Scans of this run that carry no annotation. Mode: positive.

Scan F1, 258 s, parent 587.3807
mass_to_charge <- c(81.072, 89.060, 90.067, 99.046, 101.058, 117.089, 133.089, 137.101, 138.033, 155.071, 159.115, 173.116, 175.109, 177.117, 195.112, 199.127, 206.132, 209.118, 228.154, 265.139, 275.163, 281.172, 323.183, 327.204, 333.204, 343.216, 347.208, 353.200, 383.196, 401.887, 537.341, 571.297, 584.333, 585.235, 585.294, 585.343)
y <- c(282, 999, 227, 358, 406, 441, 744, 296, 282, 262, 289, 289, 344, 530, 372, 475, 344, 248, 276, 220, 220, 255, 330, 220, 289, 227, 255, 269, 248, 255, 227, 406, 358, 289, 296, 682)

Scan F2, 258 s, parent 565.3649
mass_to_charge <- c(87.048, 89.060, 117.095, 123.050, 129.083, 133.087, 139.109, 145.115, 147.097, 158.076, 160.053, 167.104, 169.082, 175.113, 191.127, 195.103, 223.138, 239.142, 265.150, 279.166, 282.099, 289.161, 291.158, 295.201, 375.207, 410.675, 447.228, 447.270, 471.105, 541.328, 545.304, 547.359, 562.343, 563.277, 563.349, 565.368)
y <- c(75, 83, 95, 63, 64, 60, 55, 63, 90, 57, 55, 61, 47, 75, 72, 58, 50, 64, 52, 81, 57, 63, 84, 57, 63, 58, 67, 96, 47, 50, 93, 60, 77, 98, 999, 627)

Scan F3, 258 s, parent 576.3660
mass_to_charge <- c(87.044, 89.060, 95.083, 103.077, 117.091, 125.099, 163.112, 169.091, 173.212, 185.086, 189.110, 195.096, 225.821, 227.161, 235.146, 283.140, 295.178, 300.133, 305.182, 340.173, 345.219, 347.191, 359.198, 399.214, 401.204, 403.202, 436.266, 466.275, 520.332, 521.306, 555.352, 558.317, 559.298, 561.215, 573.304, 574.324)
y <- c(336, 439, 264, 400, 304, 368, 328, 272, 296, 280, 520, 280, 272, 360, 344, 320, 496, 264, 280, 296, 336, 312, 432, 288, 296, 312, 272, 280, 376, 272, 304, 312, 376, 320, 999, 376)

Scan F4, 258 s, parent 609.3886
mass_to_charge <- c(86.067, 87.044, 89.059, 131.087, 133.081, 149.095, 161.098, 163.111, 173.108, 199.108, 199.131, 217.119, 224.133, 227.092, 227.123, 228.142, 235.043, 239.141, 267.170, 277.222, 287.164, 293.130, 298.162, 337.163, 355.285, 360.205, 365.864, 369.216, 409.236, 432.241, 460.204, 479.271, 606.330, 607.240, 607.276, 607.318)
y <- c(142, 152, 201, 176, 250, 142, 166, 137, 166, 157, 220, 211, 157, 152, 260, 171, 220, 186, 142, 142, 171, 402, 171, 279, 152, 157, 147, 191, 201, 162, 171, 157, 455, 264, 230, 999)

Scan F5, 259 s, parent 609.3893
mass_to_charge <- c(103.077, 107.083, 115.075, 127.060, 133.083, 141.095, 149.057, 161.134, 167.121, 173.115, 177.115, 187.147, 245.072, 249.143, 257.815, 267.156, 291.112, 299.095, 335.177, 395.191, 401.191, 407.257, 441.202, 446.270, 476.657, 493.219, 507.267, 531.309, 549.333, 589.334, 591.344, 606.317, 606.355, 606.863, 607.321, 607.360)
y <- c(227, 347, 503, 269, 510, 262, 220, 234, 248, 666, 347, 234, 305, 340, 227, 276, 227, 298, 298, 397, 234, 312, 290, 248, 262, 262, 312, 227, 227, 234, 482, 227, 858, 468, 999, 829)

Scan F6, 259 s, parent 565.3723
mass_to_charge <- c(117.091, 119.001, 149.093, 167.137, 191.122, 191.151, 197.094, 203.060, 205.165, 207.095, 223.128, 227.152, 245.141, 260.167, 261.110, 265.152, 265.167, 267.121, 279.189, 305.139, 321.142, 339.116, 346.156, 348.692, 351.222, 379.196, 401.156, 437.245, 447.271, 475.296, 547.347, 550.290, 562.284, 562.354, 563.352, 565.368)
y <- c(120, 72, 136, 81, 79, 72, 81, 75, 70, 124, 70, 75, 79, 77, 93, 95, 111, 79, 88, 88, 75, 72, 81, 72, 79, 88, 86, 86, 120, 84, 111, 104, 81, 77, 999, 999)

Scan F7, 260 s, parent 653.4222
mass_to_charge <- c(89.057, 102.851, 102.996, 103.074, 133.087, 147.049, 147.100, 165.101, 171.091, 177.111, 184.070, 189.145, 191.106, 199.124, 199.150, 201.094, 235.148, 265.158, 286.086, 297.179, 309.169, 335.179, 339.701, 349.197, 351.204, 358.198, 391.210, 403.159, 425.216, 431.206, 431.743, 471.306, 579.333, 650.381, 650.917, 651.367)
y <- c(692, 144, 139, 214, 149, 135, 135, 237, 167, 181, 209, 139, 260, 144, 232, 167, 149, 135, 158, 316, 172, 190, 153, 172, 223, 144, 223, 195, 172, 135, 139, 163, 149, 158, 167, 999)

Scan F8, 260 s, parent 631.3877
mass_to_charge <- c(103.071, 115.074, 122.093, 124.080, 133.083, 141.093, 210.115, 227.153, 246.144, 248.099, 274.202, 279.117, 283.156, 289.149, 306.189, 307.184, 320.932, 337.172, 359.228, 363.132, 369.243, 393.179, 425.077, 433.196, 469.317, 499.294, 501.827, 508.239, 519.293, 577.372, 613.338, 615.324, 628.330, 628.856, 629.327, 631.379)
y <- c(117, 240, 120, 145, 202, 117, 189, 221, 135, 101, 117, 145, 101, 104, 120, 117, 123, 101, 161, 120, 107, 101, 107, 101, 107, 104, 104, 151, 139, 104, 183, 123, 145, 145, 312, 999)

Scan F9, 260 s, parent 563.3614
mass_to_charge <- c(87.041, 87.056, 89.060, 95.083, 103.073, 117.094, 128.073, 143.104, 145.095, 146.085, 153.050, 195.115, 203.108, 217.087, 222.105, 225.107, 231.144, 245.124, 265.141, 267.129, 275.118, 279.157, 291.156, 293.181, 333.195, 387.211, 391.227, 445.251, 463.256, 502.305, 527.275, 560.317, 561.248, 561.300, 561.344, 563.354)
y <- c(123, 68, 150, 62, 113, 125, 70, 62, 86, 68, 66, 66, 70, 72, 62, 80, 66, 62, 113, 74, 62, 107, 70, 117, 70, 74, 88, 66, 66, 70, 68, 72, 187, 222, 538, 999)

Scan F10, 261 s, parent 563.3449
mass_to_charge <- c(87.046, 101.062, 117.091, 133.024, 133.087, 139.087, 143.108, 177.097, 181.062, 181.123, 191.095, 201.101, 209.162, 217.138, 223.095, 233.006, 240.142, 245.139, 250.172, 277.135, 305.170, 307.191, 321.137, 324.175, 362.187, 376.191, 379.251, 387.227, 403.251, 419.215, 507.269, 517.275, 546.336, 560.299, 561.332, 561.485)
y <- c(111, 181, 129, 111, 374, 118, 148, 111, 111, 115, 137, 129, 122, 129, 218, 118, 111, 229, 118, 111, 118, 144, 211, 118, 129, 126, 122, 115, 122, 144, 129, 126, 137, 278, 999, 118)

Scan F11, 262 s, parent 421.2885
mass_to_charge <- c(82.998, 95.088, 99.043, 104.034, 107.082, 126.027, 129.107, 137.057, 153.019, 177.009, 179.081, 185.057, 191.143, 193.136, 203.104, 211.098, 229.081, 249.118, 251.168, 252.090, 261.152, 263.092, 267.129, 272.278, 277.103, 308.185, 362.711, 371.202, 377.015, 401.237, 403.283, 418.690, 419.202, 419.237, 419.273, 421.288)
y <- c(98, 69, 129, 89, 100, 75, 69, 72, 77, 69, 92, 69, 83, 100, 80, 86, 75, 86, 77, 75, 129, 92, 77, 100, 72, 86, 89, 109, 77, 155, 172, 115, 247, 999, 692, 810)

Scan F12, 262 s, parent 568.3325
mass_to_charge <- c(85.077, 99.082, 123.041, 127.113, 137.057, 137.094, 141.089, 151.088, 162.106, 167.109, 189.110, 199.122, 207.097, 228.926, 255.156, 289.152, 292.156, 307.190, 318.662, 319.101, 351.181, 367.168, 367.213, 375.271, 393.269, 423.196, 465.281, 477.238, 509.336, 536.310, 536.335, 565.326, 565.368, 565.493, 566.304, 566.377)
y <- c(77, 102, 144, 72, 140, 98, 98, 88, 75, 84, 84, 161, 86, 77, 91, 86, 88, 102, 77, 79, 156, 77, 79, 98, 79, 82, 93, 79, 98, 75, 100, 314, 999, 88, 193, 726)

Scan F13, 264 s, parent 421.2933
mass_to_charge <- c(109.062, 111.113, 114.048, 133.084, 137.088, 143.102, 145.102, 181.066, 184.103, 198.106, 200.137, 220.088, 221.144, 236.084, 236.157, 246.132, 249.212, 251.133, 255.157, 285.063, 301.128, 302.132, 321.136, 361.241, 372.039, 387.203, 401.212, 403.260, 403.289, 404.139, 405.162, 412.147, 419.242, 419.282, 419.326, 421.288)
y <- c(52, 60, 60, 147, 58, 77, 93, 56, 60, 52, 85, 56, 58, 75, 79, 64, 64, 66, 85, 58, 56, 60, 56, 58, 66, 72, 111, 95, 121, 97, 70, 73, 654, 159, 58, 999)

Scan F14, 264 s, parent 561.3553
mass_to_charge <- c(89.060, 101.063, 133.081, 153.097, 163.110, 177.110, 188.105, 192.076, 193.055, 252.201, 254.145, 270.049, 279.129, 283.123, 285.152, 289.139, 310.668, 359.187, 359.220, 405.215, 424.729, 429.280, 434.013, 447.235, 475.250, 494.294, 503.273, 507.361, 517.308, 523.309, 543.340, 545.335, 546.344, 558.320, 558.660, 559.317)
y <- c(206, 186, 316, 272, 139, 134, 172, 134, 129, 153, 158, 129, 139, 163, 134, 153, 163, 163, 167, 191, 148, 134, 143, 206, 134, 143, 182, 134, 134, 148, 186, 177, 182, 234, 258, 999)

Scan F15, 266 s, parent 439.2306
mass_to_charge <- c(101.063, 113.057, 123.040, 123.080, 133.086, 159.120, 165.133, 173.087, 178.099, 188.079, 189.013, 197.051, 203.034, 209.155, 216.123, 222.049, 235.135, 249.150, 251.126, 273.187, 303.667, 305.186, 313.215, 319.172, 337.190, 359.259, 360.705, 415.217, 419.244, 425.255, 436.272, 436.934, 437.212, 437.250, 437.281, 439.234)
y <- c(90, 84, 84, 165, 90, 90, 126, 123, 87, 108, 90, 87, 96, 93, 108, 96, 117, 96, 84, 84, 102, 105, 87, 96, 132, 132, 93, 102, 87, 93, 126, 141, 238, 286, 156, 999)

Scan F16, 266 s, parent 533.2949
mass_to_charge <- c(87.045, 89.064, 123.072, 125.096, 126.060, 137.103, 143.067, 149.060, 153.095, 155.100, 165.128, 190.126, 199.104, 199.143, 203.153, 213.134, 227.113, 245.144, 265.141, 361.165, 364.215, 373.231, 377.125, 387.202, 415.226, 431.240, 456.190, 475.267, 477.285, 493.249, 508.764, 516.292, 530.350, 531.252, 531.296, 531.347)
y <- c(487, 657, 273, 316, 290, 299, 418, 299, 350, 265, 376, 265, 316, 333, 265, 307, 265, 273, 273, 282, 273, 307, 316, 495, 324, 324, 359, 273, 273, 273, 367, 469, 512, 444, 999, 674)

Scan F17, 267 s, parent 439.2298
mass_to_charge <- c(79.052, 101.050, 126.097, 133.099, 144.075, 153.024, 155.150, 157.121, 165.081, 169.116, 175.043, 192.099, 203.052, 209.066, 219.124, 234.063, 237.135, 241.152, 247.137, 251.153, 273.997, 303.194, 341.125, 361.148, 369.182, 371.194, 379.240, 386.217, 390.044, 411.252, 425.239, 436.273, 436.335, 436.699, 437.256, 439.231)
y <- c(71, 68, 74, 83, 80, 89, 80, 77, 80, 77, 80, 68, 68, 115, 77, 83, 89, 71, 83, 77, 74, 98, 80, 100, 71, 71, 83, 74, 71, 71, 112, 103, 80, 71, 367, 999)

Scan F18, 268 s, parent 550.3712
mass_to_charge <- c(87.044, 89.061, 99.078, 125.096, 133.088, 143.106, 155.101, 165.067, 165.091, 166.089, 184.076, 185.080, 193.055, 209.114, 213.102, 213.118, 227.129, 263.168, 269.152, 299.148, 307.149, 335.180, 347.141, 349.143, 363.219, 385.232, 398.228, 417.223, 477.276, 529.309, 531.293, 547.245, 547.285, 547.365, 548.288, 548.363)
y <- c(257, 251, 547, 201, 223, 240, 379, 234, 307, 368, 547, 234, 285, 240, 218, 262, 212, 201, 223, 268, 268, 619, 206, 234, 234, 268, 257, 212, 357, 296, 268, 301, 424, 999, 513, 697)

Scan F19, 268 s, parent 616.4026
mass_to_charge <- c(89.058, 133.085, 206.967, 207.982, 212.916, 227.928, 243.941, 245.933, 246.920, 247.936, 248.983, 267.936, 269.939, 274.928, 275.166, 285.952, 287.945, 290.005, 309.157, 329.952, 351.956, 352.941, 371.966, 393.968, 411.981, 413.980, 415.973, 435.982, 455.987, 475.987, 477.980, 540.002, 558.016, 613.334, 614.310, 614.389)
y <- c(325, 265, 313, 541, 391, 349, 813, 969, 457, 445, 295, 277, 295, 355, 271, 523, 277, 409, 289, 373, 391, 331, 313, 584, 373, 319, 740, 259, 505, 530, 505, 999, 686, 716, 397, 409)

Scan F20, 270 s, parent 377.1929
mass_to_charge <- c(83.084, 113.098, 119.078, 124.070, 131.006, 143.088, 147.116, 149.078, 152.116, 158.111, 177.093, 183.100, 185.143, 209.126, 209.161, 211.177, 219.064, 232.074, 234.176, 235.162, 239.135, 265.099, 275.182, 279.117, 301.174, 305.156, 311.169, 326.106, 333.019, 361.236, 366.202, 367.188, 375.176, 375.216, 375.671, 377.197)
y <- c(91, 72, 82, 132, 91, 113, 69, 69, 88, 85, 85, 79, 79, 88, 158, 79, 76, 72, 110, 85, 142, 76, 72, 98, 69, 72, 69, 72, 79, 79, 72, 117, 135, 120, 82, 999)

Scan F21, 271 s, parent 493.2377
mass_to_charge <- c(83.052, 125.095, 144.109, 147.116, 167.102, 181.091, 183.101, 194.125, 223.128, 249.110, 263.076, 263.140, 265.155, 289.157, 305.145, 307.169, 327.201, 331.689, 350.172, 351.184, 359.176, 364.197, 373.165, 400.198, 423.896, 455.239, 457.293, 461.303, 473.275, 475.318, 477.289, 490.250, 490.283, 491.270, 491.673, 493.240)
y <- c(87, 172, 155, 85, 90, 85, 166, 96, 93, 200, 82, 87, 85, 121, 152, 127, 79, 79, 79, 85, 79, 85, 87, 82, 96, 79, 87, 90, 110, 96, 121, 76, 183, 333, 99, 999)

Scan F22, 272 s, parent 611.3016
mass_to_charge <- c(105.059, 121.048, 123.076, 147.104, 149.099, 159.079, 165.086, 177.112, 185.133, 267.093, 267.152, 297.143, 327.138, 335.215, 336.111, 337.151, 338.105, 355.140, 376.200, 396.213, 414.130, 423.202, 429.235, 447.253, 452.233, 516.223, 519.340, 572.325, 573.354, 591.229, 608.325, 608.414, 608.828, 609.293, 609.327, 611.303)
y <- c(71, 71, 71, 64, 93, 82, 101, 121, 108, 62, 62, 75, 62, 93, 64, 64, 66, 64, 66, 88, 99, 139, 86, 66, 68, 68, 75, 88, 86, 75, 183, 88, 101, 366, 379, 999)

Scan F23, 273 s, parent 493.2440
mass_to_charge <- c(87.062, 95.086, 102.077, 125.092, 133.088, 149.119, 151.113, 153.091, 179.101, 196.141, 210.118, 211.176, 221.133, 223.086, 240.140, 244.068, 249.110, 259.153, 260.177, 275.164, 289.156, 289.179, 303.166, 303.192, 335.226, 336.187, 404.286, 444.276, 450.267, 455.256, 475.212, 490.282, 491.029, 491.261, 491.294, 493.243)
y <- c(64, 64, 109, 85, 83, 76, 109, 64, 66, 85, 76, 69, 69, 69, 80, 71, 189, 80, 66, 130, 92, 69, 76, 71, 80, 99, 71, 71, 85, 76, 66, 66, 83, 294, 405, 999)

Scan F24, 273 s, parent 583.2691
mass_to_charge <- c(89.060, 94.053, 101.065, 139.073, 144.078, 155.106, 162.105, 165.092, 173.115, 191.114, 192.092, 199.102, 199.122, 221.094, 221.151, 253.162, 255.084, 263.136, 273.132, 314.149, 358.159, 363.208, 381.180, 381.226, 395.196, 490.245, 565.327, 579.397, 579.840, 580.294, 580.348, 580.666, 581.002, 581.253, 581.333, 583.266)
y <- c(318, 96, 93, 113, 98, 144, 93, 129, 129, 90, 135, 90, 96, 104, 107, 104, 101, 118, 113, 101, 186, 93, 93, 132, 93, 107, 129, 101, 141, 200, 428, 118, 155, 101, 481, 999)

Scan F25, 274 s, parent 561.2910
mass_to_charge <- c(117.091, 133.084, 168.111, 173.097, 177.097, 177.114, 199.098, 213.111, 227.131, 245.135, 337.209, 349.188, 355.170, 361.205, 365.194, 373.179, 373.225, 401.204, 404.194, 421.247, 431.244, 451.321, 485.249, 487.344, 503.308, 526.281, 528.368, 541.366, 543.291, 543.378, 547.350, 557.834, 558.268, 559.249, 559.290, 559.324)
y <- c(355, 490, 309, 290, 290, 683, 258, 277, 690, 232, 284, 238, 245, 238, 277, 335, 245, 348, 264, 380, 251, 245, 284, 284, 238, 245, 258, 245, 445, 258, 335, 329, 277, 425, 445, 999)

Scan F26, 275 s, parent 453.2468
mass_to_charge <- c(96.018, 144.138, 147.114, 154.056, 155.116, 161.100, 163.104, 172.043, 193.128, 199.078, 200.108, 227.131, 228.147, 233.060, 235.138, 245.119, 247.041, 267.119, 272.159, 281.187, 291.112, 294.148, 308.178, 331.168, 348.137, 382.078, 393.204, 396.206, 418.081, 418.110, 421.185, 433.147, 437.263, 451.203, 451.265, 453.246)
y <- c(62, 64, 56, 54, 83, 66, 64, 66, 81, 69, 60, 106, 52, 58, 77, 71, 62, 66, 62, 85, 64, 52, 66, 77, 58, 56, 62, 75, 56, 52, 62, 58, 96, 87, 392, 999)

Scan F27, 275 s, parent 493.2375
mass_to_charge <- c(116.082, 127.111, 133.099, 145.099, 147.118, 151.094, 159.099, 165.087, 167.108, 173.118, 177.113, 183.100, 187.102, 212.141, 217.160, 224.130, 233.194, 245.169, 249.116, 251.159, 253.130, 265.139, 273.191, 305.216, 366.220, 368.721, 413.132, 433.249, 462.655, 475.299, 476.271, 490.248, 490.333, 491.232, 491.292, 493.238)
y <- c(25, 39, 40, 27, 53, 25, 27, 28, 56, 31, 43, 39, 35, 33, 35, 25, 30, 31, 29, 26, 36, 27, 25, 35, 37, 29, 32, 34, 34, 33, 36, 45, 35, 74, 185, 999)

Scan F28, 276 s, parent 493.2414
mass_to_charge <- c(100.047, 107.090, 113.046, 123.040, 125.105, 133.082, 133.105, 139.114, 155.101, 161.123, 163.110, 165.081, 168.122, 177.110, 191.109, 205.145, 208.110, 219.138, 221.117, 255.805, 261.147, 277.143, 317.655, 343.257, 356.220, 359.267, 377.209, 413.259, 428.941, 437.254, 441.297, 446.289, 490.304, 491.260, 491.297, 493.243)
y <- c(41, 62, 52, 59, 44, 45, 49, 44, 41, 40, 49, 41, 45, 75, 64, 40, 37, 45, 44, 49, 58, 43, 43, 39, 39, 58, 37, 46, 61, 40, 39, 54, 99, 230, 347, 999)

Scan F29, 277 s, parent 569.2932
mass_to_charge <- c(89.057, 133.085, 140.093, 155.108, 167.111, 173.116, 203.104, 225.117, 239.129, 255.125, 263.137, 277.211, 307.190, 325.158, 331.144, 337.194, 370.128, 375.123, 395.208, 413.232, 415.235, 421.249, 450.269, 451.271, 496.329, 535.329, 558.345, 565.326, 566.115, 566.305, 566.368, 566.468, 567.249, 567.305, 567.361, 569.293)
y <- c(63, 38, 27, 27, 41, 47, 30, 30, 44, 34, 39, 30, 27, 33, 30, 28, 29, 33, 54, 31, 36, 47, 28, 37, 31, 56, 30, 31, 28, 56, 97, 49, 28, 100, 34, 999)

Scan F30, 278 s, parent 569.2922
mass_to_charge <- c(80.053, 89.058, 111.078, 115.079, 133.100, 143.107, 157.117, 163.115, 171.073, 173.125, 177.115, 183.109, 189.093, 209.157, 209.833, 211.090, 223.129, 227.060, 230.143, 245.140, 288.810, 312.670, 351.197, 353.228, 395.205, 399.203, 407.195, 415.231, 423.211, 531.354, 553.277, 566.312, 566.371, 567.314, 567.386, 569.294)
y <- c(30, 46, 30, 35, 29, 32, 30, 43, 32, 56, 31, 28, 28, 35, 30, 40, 38, 34, 35, 38, 35, 30, 29, 35, 72, 37, 29, 34, 45, 31, 33, 34, 98, 212, 46, 999)
